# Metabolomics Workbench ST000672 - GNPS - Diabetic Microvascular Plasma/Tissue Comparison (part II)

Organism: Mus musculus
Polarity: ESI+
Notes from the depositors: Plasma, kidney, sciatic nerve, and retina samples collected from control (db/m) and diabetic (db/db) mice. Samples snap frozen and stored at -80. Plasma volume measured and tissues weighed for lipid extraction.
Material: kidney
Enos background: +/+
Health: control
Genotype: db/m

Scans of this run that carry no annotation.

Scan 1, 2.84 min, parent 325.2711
质荷比, 相对强度
57.073, 16
84.084, 22
88.112, 103
100.115, 5
127.088, 30
196.144, 23
208.164, 47
208.179, 12
224.104, 73
242.188, 55
265.172, 26
283.162, 27
307.177, 38
308.159, 38
308.186, 9
308.261, 38
308.283, 19
308.302, 9
325.273, 999

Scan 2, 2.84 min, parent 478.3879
质荷比, 相对强度
88.114, 726
184.071, 77
478.386, 999

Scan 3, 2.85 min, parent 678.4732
质荷比, 相对强度
124.999, 13
184.075, 165
477.342, 15
477.371, 8
487.394, 10
506.355, 10
537.356, 8
618.306, 47
618.376, 12
618.400, 22
620.443, 7
628.392, 13
642.408, 9
644.368, 7
660.400, 31
660.439, 11
661.427, 18
678.465, 999

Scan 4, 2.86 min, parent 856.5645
质荷比, 相对强度
184.073, 113
820.540, 45
838.552, 228
856.566, 999

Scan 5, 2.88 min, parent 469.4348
质荷比, 相对强度
57.072, 45
62.062, 67
75.047, 37
88.115, 87
89.120, 32
142.026, 30
177.112, 28
184.077, 100
226.248, 76
226.267, 38
252.197, 40
283.173, 57
283.188, 43
294.320, 29
295.320, 130
296.318, 58
297.332, 153
314.348, 60
315.327, 60
328.327, 161
382.216, 149
408.292, 34
409.265, 51
426.301, 428
426.323, 87
451.332, 684
451.368, 54
460.841, 179
469.437, 999

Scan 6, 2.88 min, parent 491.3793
质荷比, 相对强度
59.063, 24
83.092, 24
100.111, 140
101.114, 85
133.089, 24
448.299, 56
482.865, 117
491.383, 999

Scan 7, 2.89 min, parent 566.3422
质荷比, 相对强度
184.072, 132
425.323, 804
445.222, 39
445.238, 42
506.279, 130
508.411, 66
548.324, 37
566.348, 999

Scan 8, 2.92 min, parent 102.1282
质荷比, 相对强度
57.073, 13
58.067, 13
60.047, 255
60.084, 311
102.130, 999

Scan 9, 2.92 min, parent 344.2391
质荷比, 相对强度
98.985, 137
153.071, 35
174.037, 90
174.992, 76
215.031, 57
250.997, 78
251.048, 54
327.006, 278
327.077, 789
327.195, 37
344.238, 999

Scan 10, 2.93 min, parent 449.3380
质荷比, 相对强度
59.063, 317
174.121, 33
180.093, 22
184.071, 73
194.156, 23
366.210, 95
449.341, 999

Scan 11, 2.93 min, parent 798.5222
质荷比, 相对强度
184.072, 117
555.364, 15
615.417, 21
639.498, 11
657.422, 8
679.350, 17
738.406, 16
739.403, 64
739.445, 12
739.483, 12
762.466, 8
762.512, 37
780.410, 8
780.509, 177
798.516, 999

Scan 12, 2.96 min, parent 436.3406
质荷比, 相对强度
83.082, 20
88.109, 55
125.000, 132
125.006, 24
149.024, 134
167.029, 28
184.074, 243
185.074, 58
279.155, 54
376.196, 167
391.283, 484
401.337, 215
418.785, 88
436.343, 999

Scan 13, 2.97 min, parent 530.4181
质荷比, 相对强度
86.099, 230
88.113, 851
104.110, 71
132.136, 107
184.075, 127
325.187, 84
341.303, 129
471.306, 999
471.328, 945
512.374, 159
512.407, 106
513.411, 212

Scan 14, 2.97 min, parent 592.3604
质荷比, 相对强度
127.038, 18
184.075, 36
201.075, 149
294.312, 41
307.304, 19
392.293, 421
451.342, 50
592.359, 999

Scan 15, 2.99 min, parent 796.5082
质荷比, 相对强度
184.072, 102
556.252, 7
611.452, 15
613.419, 18
618.407, 10
637.436, 6
637.472, 28
655.415, 10
655.454, 17
678.378, 5
678.457, 11
736.393, 6
737.440, 36
738.470, 67
760.466, 15
778.413, 7
778.495, 112
796.504, 999

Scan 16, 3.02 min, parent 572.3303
质荷比, 相对强度
59.065, 156
88.113, 28
184.070, 27
294.217, 17
510.247, 89
529.286, 113
529.313, 136
537.359, 46
555.463, 70
572.333, 999

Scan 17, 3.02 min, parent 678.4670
质荷比, 相对强度
184.073, 163
341.300, 7
477.358, 173
506.365, 14
618.305, 15
618.364, 31
618.386, 47
620.445, 9
628.377, 10
660.418, 19
676.284, 19
678.465, 999

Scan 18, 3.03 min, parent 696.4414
质荷比, 相对强度
477.357, 999
555.399, 48
618.375, 750
696.436, 424

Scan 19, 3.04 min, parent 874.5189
质荷比, 相对强度
184.073, 22
691.454, 114
815.443, 204
856.561, 48
874.522, 999

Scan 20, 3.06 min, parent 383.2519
质荷比, 相对强度
323.225, 999
383.252, 291

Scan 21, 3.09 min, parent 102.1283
质荷比, 相对强度
60.047, 428
60.083, 299
102.128, 999

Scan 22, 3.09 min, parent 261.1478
质荷比, 相对强度
98.975, 999
99.981, 336
140.002, 349
141.009, 315
141.039, 245
158.997, 173
159.035, 191
159.999, 70
160.038, 510
201.067, 117

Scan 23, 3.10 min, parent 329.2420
质荷比, 相对强度
80.977, 13
98.984, 220
174.989, 55
176.984, 13
177.006, 9
193.121, 10
197.075, 13
228.203, 11
250.998, 44
251.990, 11
252.990, 44
270.144, 28
312.152, 41
312.298, 31
312.324, 12
329.242, 999

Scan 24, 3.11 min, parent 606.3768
质荷比, 相对强度
123.048, 12
141.058, 13
184.074, 109
215.089, 164
295.051, 19
392.292, 290
427.359, 17
434.283, 12
453.353, 18
465.354, 134
478.326, 104
588.357, 68
606.377, 999

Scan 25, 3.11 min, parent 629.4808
质荷比, 相对强度
135.077, 8
184.073, 32
237.108, 36
238.110, 15
342.318, 19
345.208, 12
361.115, 19
392.291, 7
393.292, 58
446.359, 7
488.321, 44
506.365, 45
569.252, 24
569.348, 32
570.320, 24
570.357, 24
586.313, 24
586.330, 24
611.361, 16
629.475, 999

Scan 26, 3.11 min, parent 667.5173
质荷比, 相对强度
184.074, 18
309.210, 260
323.225, 216
341.241, 11
383.248, 49
607.495, 161
649.406, 11
667.515, 999

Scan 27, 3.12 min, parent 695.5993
质荷比, 相对强度
351.307, 999
695.598, 282

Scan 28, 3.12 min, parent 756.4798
质荷比, 相对强度
125.004, 7
146.985, 13
184.071, 77
313.271, 15
364.264, 7
411.301, 6
412.301, 16
573.406, 25
573.448, 9
573.482, 17
579.437, 14
597.418, 9
597.446, 72
615.454, 32
615.476, 6
653.299, 11
653.321, 7
668.418, 14
668.499, 9
695.439, 6
696.356, 39
697.391, 38
697.422, 17
697.482, 38
698.429, 7
698.477, 100
712.476, 8
713.414, 8
720.426, 9
720.459, 37
738.399, 9
738.463, 90
738.508, 28
739.428, 16
754.079, 6
756.475, 999

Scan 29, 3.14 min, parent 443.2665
质荷比, 相对强度
309.209, 289
323.227, 999
383.249, 172
383.284, 78
443.267, 305

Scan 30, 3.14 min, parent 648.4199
质荷比, 相对强度
184.070, 50
267.265, 16
323.223, 94
323.254, 21
341.304, 135
476.260, 35
476.773, 15
489.388, 201
507.399, 326
588.288, 25
588.373, 32
590.390, 13
607.481, 67
607.510, 45
630.386, 21
630.415, 49
648.419, 999

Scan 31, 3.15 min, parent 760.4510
质荷比, 相对强度
184.072, 37
577.385, 184
583.435, 21
700.465, 8
701.377, 168
702.467, 15
724.448, 9
742.464, 24
758.010, 10
760.450, 999

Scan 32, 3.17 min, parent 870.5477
质荷比, 相对强度
184.073, 127
687.475, 8
698.471, 9
794.497, 18
808.531, 7
811.466, 19
816.515, 11
834.524, 40
852.535, 148
870.545, 999

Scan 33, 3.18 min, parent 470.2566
质荷比, 相对强度
209.077, 28
327.279, 134
327.295, 47
409.216, 26
410.330, 53
417.400, 54
435.278, 180
453.286, 188
453.355, 42
453.398, 28
470.256, 999

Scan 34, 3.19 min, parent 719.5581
质荷比, 相对强度
184.074, 40
277.136, 7
329.243, 10
375.328, 5
393.285, 6
413.264, 34
500.383, 6
536.359, 6
536.420, 7
578.451, 13
641.418, 18
659.351, 6
659.423, 6
660.394, 15
660.450, 10
661.458, 15
675.469, 8
684.458, 17
684.500, 6
701.450, 18
701.487, 8
702.488, 5
717.271, 12
719.556, 999

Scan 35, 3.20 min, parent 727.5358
质荷比, 相对强度
309.210, 146
323.225, 101
383.251, 58
443.267, 138
607.495, 136
667.516, 999

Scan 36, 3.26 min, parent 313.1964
质荷比, 相对强度
91.056, 999
119.085, 292
149.024, 812
205.085, 251
295.194, 167
313.195, 641

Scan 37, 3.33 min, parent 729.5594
质荷比, 相对强度
184.073, 46
339.287, 57
413.265, 999
729.556, 214

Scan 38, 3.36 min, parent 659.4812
质荷比, 相对强度
71.085, 7
89.061, 25
133.085, 58
155.098, 8
177.114, 33
198.089, 7
199.128, 7
221.139, 15
265.164, 16
333.773, 11
341.341, 19
353.240, 8
385.356, 12
397.226, 9
515.295, 12
515.308, 38
517.384, 16
518.389, 65
518.414, 7
524.831, 17
564.395, 10
574.379, 104
617.377, 8
624.427, 8
624.441, 13
650.962, 154
651.470, 55
657.380, 9
657.900, 11
659.480, 999

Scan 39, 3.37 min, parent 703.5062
质荷比, 相对强度
133.085, 168
184.073, 999
341.342, 58
385.354, 154
413.249, 43
520.400, 48
552.377, 74
562.398, 50
644.325, 293
659.396, 188
694.992, 180
695.019, 138
695.503, 166
701.234, 111

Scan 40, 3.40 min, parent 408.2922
质荷比, 相对强度
149.024, 999
167.033, 122
279.160, 100
391.283, 512
408.294, 288
